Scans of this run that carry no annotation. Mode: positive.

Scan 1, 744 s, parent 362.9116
90.9800,38% | 158.9642,100% | 159.9713,4% | 179.0311,3% | 226.9495,29% | 230.0592,8% | 231.0659,10% | 232.0553,8% | 240.0576,19% | 241.0670,7% | 246.2018,4% | 357.1553,4% | 360.3986,5% | 361.3483,5%

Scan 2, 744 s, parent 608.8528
135.0050,12% | 158.9634,22% | 162.9350,11% | 197.9771,11% | 200.9519,100% | 226.9536,49% | 227.9572,10% | 231.0535,10% | 243.9399,11% | 265.9611,18% | 279.1967,14% | 295.9480,9% | 310.9231,9% | 336.9312,29% | 353.3143,12% | 367.9091,10% | 378.9076,9% | 404.9030,10% | 405.7845,9% | 405.9208,14% | 405.9609,10% | 467.2434,10%

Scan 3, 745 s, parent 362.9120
90.9760,8% | 148.1136,8% | 158.9628,100% | 159.9716,11% | 177.9399,8% | 210.8296,9% | 213.0519,6% | 216.0427,12% | 218.0394,9% | 226.9549,45% | 230.0603,24% | 231.0646,12% | 232.0579,9% | 233.0716,12% | 238.2531,7% | 240.0535,8% | 240.8992,3% | 307.1648,9% | 346.2455,10% | 348.1701,11% | 361.1677,9% | 361.2660,12%

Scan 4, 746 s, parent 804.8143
158.9638,40% | 226.9522,100% | 294.9418,18% | 362.9575,34% | 379.2364,19% | 379.9265,20% | 409.3236,18% | 430.9195,36% | 470.9199,17% | 498.9020,27% | 499.8997,31% | 566.8968,27% | 570.8578,17% | 584.8955,20% | 598.8658,18% | 634.8884,25% | 712.5435,17% | 734.4748,18% | 759.6154,17% | 761.4376,17% | 770.8724,17% | 772.8422,22%

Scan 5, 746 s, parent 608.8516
129.9919,17% | 158.9674,33% | 172.1212,16% | 200.9545,67% | 215.1339,15% | 226.9556,72% | 243.9420,17% | 248.9470,18% | 265.9647,24% | 336.9272,100% | 352.2931,16% | 404.9164,58% | 430.9102,25% | 430.9389,23% | 443.9451,16% | 447.9063,15% | 472.9106,17% | 473.0211,19% | 569.1295,17% | 572.8531,15% | 601.9799,16% | 606.4855,19%

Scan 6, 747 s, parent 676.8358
137.0280,19% | 158.9675,18% | 166.1274,19% | 174.9396,28% | 200.9548,37% | 226.9533,56% | 242.9262,18% | 265.9604,44% | 266.9691,19% | 268.9433,24% | 270.9845,24% | 335.9652,19% | 336.9301,100% | 336.9874,20% | 338.9375,20% | 338.9631,18% | 379.9190,18% | 401.9403,27% | 404.9173,45% | 472.9114,54% | 579.9057,18% | 585.0740,18%

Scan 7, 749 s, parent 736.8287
140.9673,14% | 158.9812,44% | 226.9710,100% | 228.9830,18% | 263.2645,14% | 294.9674,20% | 362.9591,28% | 379.9273,18% | 404.9508,15% | 430.9493,27% | 431.9454,18% | 437.2229,14% | 460.9751,15% | 478.9923,13% | 498.9529,29% | 499.9505,17% | 518.5436,15% | 566.9453,34% | 583.9629,18% | 634.9318,17% | 702.9348,28% | 703.9518,20%

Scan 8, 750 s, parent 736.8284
150.1537,9% | 158.9875,9% | 159.9871,9% | 226.9879,100% | 243.9763,9% | 294.9843,25% | 296.2013,12% | 311.1384,10% | 327.9658,9% | 338.0004,13% | 351.3503,10% | 357.2056,10% | 362.9814,18% | 411.2448,13% | 422.9477,9% | 430.9845,45% | 463.9519,10% | 465.2922,10% | 498.9786,16% | 566.9816,17% | 634.9811,22% | 702.9724,12%

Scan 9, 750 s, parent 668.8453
158.9906,54% | 226.9872,100% | 227.9842,18% | 228.9868,28% | 233.1194,15% | 243.9841,22% | 257.0133,17% | 294.9947,16% | 344.2939,21% | 362.9841,68% | 406.9857,15% | 428.1368,28% | 430.9869,86% | 566.9866,45% | 583.9457,22% | 598.6292,16% | 624.9541,24% | 634.9871,22% | 635.9717,19% | 651.9855,16% | 665.6355,15% | 667.0278,16%

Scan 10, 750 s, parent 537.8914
130.0074,51% | 131.0122,16% | 158.9904,13% | 198.0064,17% | 200.9857,100% | 201.9835,11% | 226.9878,52% | 229.9034,8% | 266.0013,10% | 267.0163,13% | 269.0104,17% | 279.1687,24% | 282.3269,19% | 308.1684,13% | 319.3097,21% | 323.2431,15% | 388.0465,9% | 402.3213,13% | 477.3891,16% | 495.3896,13% | 535.3424,12% | 535.4023,12%

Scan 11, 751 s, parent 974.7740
118.9908,16% | 158.9837,23% | 226.9798,100% | 248.2767,14% | 294.9784,17% | 362.9671,31% | 430.9709,97% | 431.9818,36% | 443.4234,15% | 445.4164,18% | 469.4565,14% | 498.9628,51% | 499.9586,16% | 502.9630,14% | 515.4302,15% | 566.9622,83% | 567.9677,14% | 634.9612,50% | 635.9606,19% | 702.9559,25% | 838.9244,19% | 897.9262,16%

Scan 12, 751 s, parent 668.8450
90.9866,10% | 158.9827,25% | 226.9806,100% | 227.9863,12% | 249.9888,13% | 325.1563,11% | 327.9364,11% | 358.1719,12% | 362.9713,32% | 396.9640,11% | 401.9790,11% | 423.3338,10% | 430.9660,65% | 431.9646,18% | 494.4117,11% | 498.9590,13% | 502.9451,10% | 566.9790,16% | 634.9529,12% | 635.0498,10% | 635.9479,14% | 665.5355,10%

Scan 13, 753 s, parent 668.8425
158.9775,38% | 226.9726,100% | 227.9813,10% | 242.9502,10% | 265.9874,12% | 359.0641,10% | 362.9562,40% | 363.9532,12% | 395.9200,9% | 404.9766,13% | 430.9528,80% | 431.9456,10% | 434.9330,11% | 498.9483,35% | 499.9329,9% | 500.9435,10% | 516.9226,10% | 532.4359,10% | 534.5045,11% | 543.9092,9% | 566.9401,19% | 634.9269,21%

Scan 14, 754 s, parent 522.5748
123.0436,51% | 129.9983,56% | 134.9921,49% | 183.0718,46% | 200.9626,100% | 216.9378,60% | 221.1410,50% | 226.9636,81% | 229.0806,45% | 235.1508,51% | 249.9338,42% | 319.1649,55% | 326.1251,46% | 336.9637,36% | 366.9386,66% | 373.9908,38% | 392.3188,38% | 414.9682,48% | 501.1000,53% | 519.8047,36% | 520.0906,44% | 520.5764,42%

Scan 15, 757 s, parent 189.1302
56.0371,13% | 108.9049,10% | 119.0672,15% | 121.0910,13% | 133.0983,20% | 134.0960,100% | 135.0974,30% | 146.0900,14% | 149.1196,66% | 150.1251,10% | 159.0895,14% | 160.1128,16% | 160.1431,11% | 173.1192,5% | 174.8465,4%

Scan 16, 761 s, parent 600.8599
158.9639,30% | 192.9182,13% | 195.1220,11% | 201.9471,11% | 226.8877,10% | 226.9489,100% | 226.9788,13% | 227.9488,11% | 242.9256,31% | 259.9141,10% | 265.9616,10% | 294.9367,22% | 326.9138,11% | 362.9221,34% | 368.0564,12% | 394.8992,12% | 430.9146,44% | 431.9303,12% | 498.8993,19% | 506.8723,12% | 570.8374,12% | 597.4446,12%

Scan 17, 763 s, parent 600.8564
150.8928,6% | 158.9624,32% | 183.1112,7% | 226.9495,100% | 227.9558,8% | 265.9579,8% | 294.9421,7% | 326.8881,8% | 337.1211,7% | 362.9258,40% | 377.3226,8% | 394.8837,8% | 428.8313,8% | 430.9095,27% | 431.8409,7% | 499.8950,9% | 500.8941,9% | 502.8637,7% | 561.9275,8% | 566.8887,9% | 573.7644,7% | 598.4120,8%

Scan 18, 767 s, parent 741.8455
129.9883,23% | 132.9823,21% | 198.9538,20% | 200.9509,100% | 226.9503,66% | 227.9501,19% | 265.9626,57% | 266.9577,22% | 270.9742,19% | 336.9263,94% | 385.2401,19% | 401.9353,20% | 404.9107,51% | 405.3310,18% | 423.3039,19% | 430.9211,46% | 472.9025,18% | 473.3973,19% | 473.8868,20% | 491.2997,22% | 498.9094,16% | 516.8830,18%

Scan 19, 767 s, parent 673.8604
90.9787,19% | 129.9906,32% | 158.9631,30% | 197.9741,13% | 200.9505,100% | 226.9499,51% | 265.9598,77% | 269.0709,15% | 294.9422,15% | 305.2428,16% | 336.9240,37% | 337.9343,13% | 362.9295,17% | 364.9371,13% | 380.9242,12% | 401.9364,17% | 404.8944,12% | 422.8700,16% | 434.8713,15% | 510.9098,13% | 514.9031,13% | 566.8960,13%

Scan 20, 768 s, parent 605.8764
129.9880,21% | 162.9400,14% | 174.9301,14% | 197.9740,17% | 198.9669,22% | 200.9505,86% | 226.9516,63% | 227.9530,16% | 242.9204,17% | 243.9399,16% | 265.9602,100% | 270.9746,15% | 304.9791,20% | 334.9597,16% | 336.9306,37% | 383.3212,16% | 405.1553,16% | 430.9086,16% | 489.3393,17% | 516.3409,15% | 517.3454,19% | 542.3051,14%

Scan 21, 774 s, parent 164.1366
91.0558,10% | 103.0561,8% | 105.0067,8% | 106.9016,5% | 107.0756,15% | 108.0881,7% | 118.0616,7% | 120.0819,15% | 121.0909,4% | 122.0938,4% | 133.0746,7% | 134.0956,65% | 135.1034,100% | 135.1247,12% | 135.1419,4% | 136.1088,14% | 147.0875,7% | 148.1121,40% | 149.1168,27% | 150.1209,8% | 156.8033,8% | 162.1285,9%

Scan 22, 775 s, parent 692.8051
90.9771,10% | 132.9837,10% | 158.9672,30% | 197.9718,9% | 200.9555,21% | 216.9219,14% | 218.9230,9% | 226.9493,100% | 282.9592,11% | 294.9405,10% | 336.9289,11% | 352.9001,21% | 353.1010,9% | 353.9249,13% | 354.8843,14% | 401.9456,11% | 404.9243,17% | 422.8467,9% | 430.9089,15% | 433.2266,9% | 472.8952,11% | 592.8745,11%

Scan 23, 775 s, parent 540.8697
129.9866,63% | 134.9960,12% | 137.0549,13% | 158.9631,23% | 161.0153,14% | 181.9779,11% | 200.9521,100% | 201.9483,19% | 202.9536,13% | 203.0613,12% | 226.9538,19% | 230.9359,13% | 235.0948,19% | 245.8057,18% | 259.1782,20% | 271.0176,16% | 272.0573,17% | 279.1174,14% | 294.9427,11% | 316.1991,14% | 378.9043,16% | 464.7352,10%

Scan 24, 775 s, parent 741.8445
129.9874,24% | 158.9653,32% | 167.0123,21% | 172.1122,19% | 200.9497,74% | 213.0533,16% | 226.9510,100% | 243.9279,16% | 265.9626,83% | 294.9393,19% | 336.8496,18% | 336.9258,52% | 362.9256,27% | 401.9436,31% | 404.9167,50% | 405.9254,16% | 430.9132,19% | 472.9048,27% | 491.9189,18% | 563.3290,19% | 570.2654,17% | 660.8267,17%

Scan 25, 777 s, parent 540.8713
107.9720,10% | 129.9863,24% | 133.0216,13% | 135.0029,10% | 158.9607,10% | 197.9726,11% | 198.9741,10% | 200.9498,100% | 202.9505,10% | 226.9538,21% | 227.9573,10% | 239.9715,15% | 265.9554,15% | 269.9569,12% | 283.1347,10% | 291.1676,11% | 294.9424,16% | 336.9150,10% | 357.1254,11% | 403.2830,11% | 490.4012,12% | 539.2740,12%

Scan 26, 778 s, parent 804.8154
158.9635,9% | 226.9522,100% | 227.9545,9% | 259.9220,8% | 294.9347,12% | 362.9317,43% | 411.1830,9% | 414.0613,8% | 430.9119,16% | 431.9268,8% | 498.9004,13% | 558.6482,8% | 566.8965,12% | 634.8745,8% | 695.7766,8% | 697.1053,8% | 702.8793,11% | 733.5960,9% | 735.4946,8% | 770.8163,13% | 770.8551,8% | 801.6260,9%

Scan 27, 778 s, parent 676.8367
133.9967,14% | 158.9702,14% | 201.9568,13% | 226.9521,100% | 265.9625,23% | 268.9422,21% | 270.9796,13% | 294.9641,13% | 336.9275,38% | 337.2478,13% | 362.9214,19% | 379.9005,13% | 401.9435,17% | 404.9175,48% | 418.3244,13% | 430.9162,23% | 447.8932,14% | 459.3877,13% | 469.9306,16% | 472.9029,20% | 540.8865,19% | 631.0243,13%

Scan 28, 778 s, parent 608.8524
129.9872,29% | 158.9637,25% | 200.9519,64% | 226.9509,67% | 243.9341,18% | 265.9637,43% | 266.9604,14% | 268.9471,15% | 334.9421,14% | 336.9295,100% | 337.9353,20% | 362.9282,30% | 378.9004,15% | 404.9156,44% | 406.9469,15% | 430.9071,21% | 447.9302,16% | 472.9074,20% | 473.9098,14% | 540.3519,14% | 579.8820,15% | 583.9002,16%

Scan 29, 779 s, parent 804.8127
158.9638,17% | 200.9582,11% | 226.9537,100% | 294.9416,28% | 362.9299,45% | 363.9327,10% | 391.3155,10% | 430.9216,46% | 431.9216,10% | 432.9175,11% | 469.9341,11% | 475.3293,18% | 498.8983,21% | 531.8797,10% | 566.8832,23% | 600.8602,10% | 604.8671,11% | 673.9108,9% | 702.8772,31% | 719.4799,10% | 729.3196,9% | 770.8627,11%

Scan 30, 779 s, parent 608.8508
129.9891,14% | 158.9612,20% | 159.9620,12% | 200.9524,60% | 226.9539,34% | 227.9673,13% | 230.0605,13% | 242.9263,14% | 247.9799,12% | 265.9615,55% | 268.9516,19% | 333.9460,15% | 336.9286,100% | 338.9347,24% | 362.9223,13% | 379.9368,16% | 401.9397,23% | 404.9143,31% | 443.9268,16% | 447.9374,15% | 472.8970,22% | 498.9044,21%

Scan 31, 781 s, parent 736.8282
158.9636,37% | 226.9521,100% | 242.9232,13% | 293.1322,12% | 294.9478,11% | 362.9297,50% | 378.9025,14% | 422.9227,11% | 430.9146,76% | 446.8929,14% | 447.3138,11% | 464.9137,14% | 469.0423,13% | 498.9080,38% | 559.8750,15% | 566.8829,51% | 634.8855,37% | 636.8705,12% | 641.1871,13% | 702.8635,32% | 732.6409,11% | 734.4897,11%

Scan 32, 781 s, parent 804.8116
158.9654,14% | 218.9215,9% | 226.9516,100% | 226.9812,11% | 235.1754,9% | 362.9281,40% | 405.3425,9% | 407.9069,9% | 417.3300,14% | 422.8858,10% | 430.9174,42% | 473.9211,10% | 533.2080,9% | 566.8878,10% | 602.3843,10% | 631.8430,9% | 634.8854,12% | 645.5738,9% | 670.6148,9% | 702.8608,19% | 770.8657,27% | 786.6228,11%

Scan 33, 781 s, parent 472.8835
107.9665,31% | 129.9877,58% | 131.9915,50% | 132.9903,44% | 135.0067,47% | 174.9392,46% | 195.9786,34% | 197.9869,62% | 200.9507,100% | 226.9712,44% | 242.9324,51% | 245.0744,45% | 250.1602,59% | 269.0014,40% | 270.9700,44% | 337.1656,36% | 338.9403,32% | 389.2301,67% | 407.2278,50% | 407.7140,41% | 430.3094,38% | 471.3307,40%

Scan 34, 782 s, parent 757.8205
200.9549,22% | 226.9530,100% | 265.9667,11% | 266.9584,12% | 266.9844,10% | 294.9714,11% | 336.9267,15% | 351.9225,11% | 352.8951,10% | 362.9226,16% | 421.9160,10% | 430.9146,22% | 472.9333,15% | 488.8949,10% | 489.8971,10% | 498.9139,17% | 537.9266,10% | 540.8837,14% | 540.8925,10% | 556.8540,14% | 600.9436,10% | 607.9012,10%

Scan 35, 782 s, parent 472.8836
129.9870,73% | 158.9795,24% | 159.9647,18% | 160.8141,10% | 174.9591,23% | 191.0671,28% | 197.0749,23% | 197.9783,21% | 200.9556,100% | 201.9577,20% | 213.0019,22% | 218.0388,25% | 226.9483,26% | 238.0559,14% | 243.9383,17% | 244.9246,20% | 310.1044,25% | 354.9531,17% | 459.2960,15% | 471.3389,22%

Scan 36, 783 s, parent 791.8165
158.9599,20% | 226.9530,100% | 227.9585,21% | 243.9383,13% | 362.9287,26% | 393.3034,16% | 404.9174,14% | 410.3580,13% | 430.9175,22% | 431.9247,14% | 444.9089,14% | 492.3228,16% | 515.8919,16% | 526.3364,14% | 540.9050,23% | 603.1557,14% | 608.8762,19% | 634.8876,18% | 744.8377,20% | 788.6271,18% | 789.5272,15% | 789.9691,15%

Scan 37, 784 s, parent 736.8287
158.9650,38% | 200.9412,12% | 226.9522,100% | 227.9552,10% | 294.9373,27% | 295.2480,11% | 312.9493,17% | 362.9268,36% | 401.3168,10% | 422.9382,11% | 430.9174,54% | 431.9182,12% | 467.1640,11% | 498.9019,23% | 512.9484,10% | 537.9139,13% | 566.8947,34% | 567.8937,16% | 634.8777,30% | 664.8896,11% | 702.8547,24% | 702.8869,16%

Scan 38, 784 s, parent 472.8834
129.9846,40% | 135.0058,30% | 158.9660,72% | 174.9467,34% | 179.0719,40% | 200.9502,100% | 204.8611,25% | 226.9510,78% | 228.9540,34% | 238.9593,37% | 239.9694,27% | 242.9320,30% | 249.1503,46% | 269.9548,25% | 324.0230,37% | 334.9978,27% | 339.2365,44% | 339.9554,23% | 367.1822,23% | 378.9134,21% | 471.3242,31% | 471.3674,29%

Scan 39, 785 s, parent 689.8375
90.9754,12% | 158.9622,40% | 200.9501,29% | 201.9488,12% | 207.1346,14% | 226.9503,100% | 265.9658,23% | 294.9416,19% | 336.9305,41% | 352.8949,43% | 362.9273,20% | 404.9151,25% | 420.8824,16% | 430.9129,31% | 472.9018,28% | 473.9240,13% | 498.9032,19% | 502.8564,11% | 540.8882,13% | 608.8815,34% | 619.5254,12% | 676.8757,18%

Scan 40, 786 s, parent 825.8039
106.9512,14% | 158.9653,17% | 226.9531,100% | 227.9521,23% | 228.9513,16% | 242.9362,15% | 294.9366,19% | 362.9277,29% | 404.9244,26% | 430.9212,41% | 431.9155,17% | 472.8979,26% | 504.9069,14% | 540.8942,36% | 559.4261,16% | 608.8626,14% | 624.8397,14% | 635.8796,28% | 770.8558,17% | 812.8432,34% | 822.4948,36% | 823.4894,19%

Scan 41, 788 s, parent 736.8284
158.9647,14% | 226.9503,100% | 227.9625,8% | 294.9345,8% | 362.9247,37% | 362.9679,5% | 363.9337,10% | 430.9153,42% | 431.9108,7% | 432.9286,5% | 464.9114,5% | 498.9018,20% | 499.9034,9% | 504.1951,6% | 566.8908,17% | 634.8811,34% | 635.9235,6% | 688.5515,5% | 702.8658,18% | 703.8702,11% | 733.5425,5% | 733.6989,5%

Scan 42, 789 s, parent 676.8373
158.9651,10% | 160.9691,5% | 190.9114,6% | 200.9510,100% | 226.9494,37% | 242.9274,6% | 259.1546,6% | 268.9359,11% | 310.9220,16% | 336.9265,83% | 337.9324,8% | 362.9232,8% | 378.9091,10% | 379.9221,7% | 404.9119,11% | 430.9188,12% | 447.8964,6% | 472.9104,6% | 498.8932,6% | 577.4570,6% | 584.8550,8% | 674.4968,6%

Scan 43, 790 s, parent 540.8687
158.9601,25% | 174.9371,13% | 191.0626,6% | 200.9510,100% | 201.9498,7% | 225.0691,7% | 226.9490,39% | 229.1208,7% | 240.1309,5% | 243.9734,8% | 268.9449,7% | 304.1689,5% | 310.9215,11% | 335.2101,7% | 336.9171,10% | 367.2288,7% | 378.9144,6% | 399.2232,5% | 446.9011,6% | 475.3123,5% | 508.8059,8% | 538.3020,8%

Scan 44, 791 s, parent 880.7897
158.9617,14% | 178.7955,10% | 200.9460,11% | 226.9486,100% | 242.9203,10% | 310.9209,11% | 336.9255,22% | 362.9248,13% | 378.9320,9% | 404.9059,22% | 404.9601,10% | 430.9169,8% | 472.9033,22% | 498.9113,13% | 514.8920,12% | 540.8873,24% | 541.8842,10% | 566.8789,10% | 608.8675,16% | 634.8823,9% | 702.8562,13% | 786.8313,10%

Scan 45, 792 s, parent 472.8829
80.9845,10% | 128.9620,14% | 130.9904,16% | 132.9611,10% | 158.9617,54% | 174.9387,14% | 198.9518,13% | 200.9516,100% | 201.9554,16% | 224.1380,12% | 226.9492,23% | 227.9490,14% | 228.9456,10% | 235.0932,15% | 242.9249,15% | 270.9241,8% | 308.8930,17% | 329.2169,15% | 335.8400,10% | 378.9056,10% | 403.2367,16% | 471.3194,10%

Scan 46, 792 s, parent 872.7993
158.9628,35% | 226.9487,100% | 242.9229,17% | 294.9344,16% | 336.9314,19% | 354.0760,15% | 362.9236,48% | 378.8940,20% | 382.3107,14% | 430.9115,48% | 434.9818,13% | 492.8813,14% | 498.9065,14% | 574.5135,15% | 598.8615,17% | 602.8753,14% | 621.1902,15% | 634.8814,18% | 702.8503,24% | 788.2048,14% | 812.9694,15% | 839.8234,15%

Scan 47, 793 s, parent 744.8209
127.0509,12% | 158.9707,11% | 159.9661,12% | 200.9525,39% | 211.0965,11% | 226.9498,47% | 242.9274,16% | 244.9260,13% | 265.9593,13% | 268.9438,14% | 288.9188,19% | 294.9424,18% | 306.8910,17% | 310.9018,14% | 314.9680,11% | 336.9272,100% | 338.9267,12% | 362.9261,24% | 404.9176,29% | 444.8471,12% | 472.8998,18% | 518.9214,11%

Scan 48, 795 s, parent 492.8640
158.9648,17% | 168.0886,13% | 174.9352,14% | 198.9498,16% | 200.9591,13% | 217.9374,14% | 220.9337,100% | 242.9398,12% | 285.1168,12% | 286.9815,16% | 288.9192,87% | 288.9586,14% | 290.9193,14% | 328.8934,18% | 351.9051,13% | 352.3906,18% | 352.8981,14% | 391.2399,14% | 394.8698,16% | 415.8319,21% | 415.8725,13% | 491.2970,19%

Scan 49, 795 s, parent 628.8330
106.9506,7% | 158.9641,14% | 158.9934,6% | 176.9387,6% | 190.0822,7% | 200.9478,12% | 228.9586,6% | 262.9229,9% | 288.9221,100% | 289.9230,8% | 290.9143,8% | 292.0167,6% | 321.1258,8% | 356.9127,9% | 418.9301,6% | 419.9083,7% | 422.8374,7% | 423.2795,7% | 424.9014,10% | 490.8324,7% | 492.8892,7% | 627.3087,7%

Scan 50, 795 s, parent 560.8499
90.9750,12% | 121.0839,11% | 158.9659,22% | 220.9332,100% | 226.9492,18% | 227.9449,9% | 238.9486,10% | 239.9464,15% | 280.9032,14% | 286.9073,11% | 288.9190,68% | 289.9085,10% | 290.9091,9% | 294.9180,11% | 344.8770,10% | 356.9148,11% | 358.8909,9% | 362.9288,11% | 396.8932,11% | 430.9047,10% | 457.2605,10% | 492.8803,11%

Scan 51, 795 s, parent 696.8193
158.9592,25% | 200.9507,13% | 220.9352,13% | 226.9492,11% | 227.9590,12% | 242.1432,11% | 288.9175,100% | 296.9413,11% | 330.9177,12% | 351.9088,13% | 356.9037,26% | 362.9215,13% | 404.9306,14% | 424.8935,29% | 434.8425,11% | 461.2354,15% | 466.8970,12% | 496.8455,12% | 522.1451,12% | 559.4750,11% | 588.1528,14% | 638.7602,12%

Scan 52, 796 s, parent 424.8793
107.9677,12% | 158.9633,25% | 161.0174,12% | 169.0886,15% | 184.0721,11% | 184.9046,11% | 186.9181,11% | 206.9188,11% | 214.9246,14% | 220.9324,100% | 221.9246,13% | 226.9503,7% | 232.0768,9% | 232.9265,8% | 238.9455,8% | 259.9438,12% | 288.9249,23% | 292.9117,10% | 362.8794,9% | 364.8649,8% | 373.0839,13% | 374.8850,11%

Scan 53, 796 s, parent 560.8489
158.9608,15% | 193.1262,14% | 220.9340,78% | 221.1456,13% | 221.9365,15% | 226.9565,17% | 226.9933,14% | 238.9420,13% | 242.9225,16% | 258.9276,16% | 263.2592,18% | 277.8910,16% | 288.9193,100% | 290.9250,17% | 338.8899,16% | 339.9899,14% | 360.8540,13% | 414.8665,13% | 424.8859,15% | 496.8425,13% | 512.0081,13% | 531.2293,16%

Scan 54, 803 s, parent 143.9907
73.0464,16% | 97.9686,15% | 97.9903,14% | 100.9516,15% | 101.0776,10% | 101.9506,18% | 103.9572,17% | 104.0086,100% | 105.0230,7% | 106.0063,20% | 115.0323,17% | 116.9721,17% | 121.9663,65% | 122.0192,30% | 123.0235,15% | 126.9862,8% | 128.9629,12% | 131.9620,78% | 133.8632,10%

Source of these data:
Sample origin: Acropora yongei
MS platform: maXis
Preparation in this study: Coral tissue extracted in 70% methanol, amitriptyline standard added, methanol blanks on 96-well plates; UPLC C18 with maXis Q-TOF, positive ESI, data-dependent MS/MS.
This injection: extract: 70% methanol; material: coral tissue extract; method: C18 UPLC, positive ESI, maXis Q-TOF
Project: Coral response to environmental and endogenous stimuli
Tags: coral, bleaching, growth, ontogeny
Accession: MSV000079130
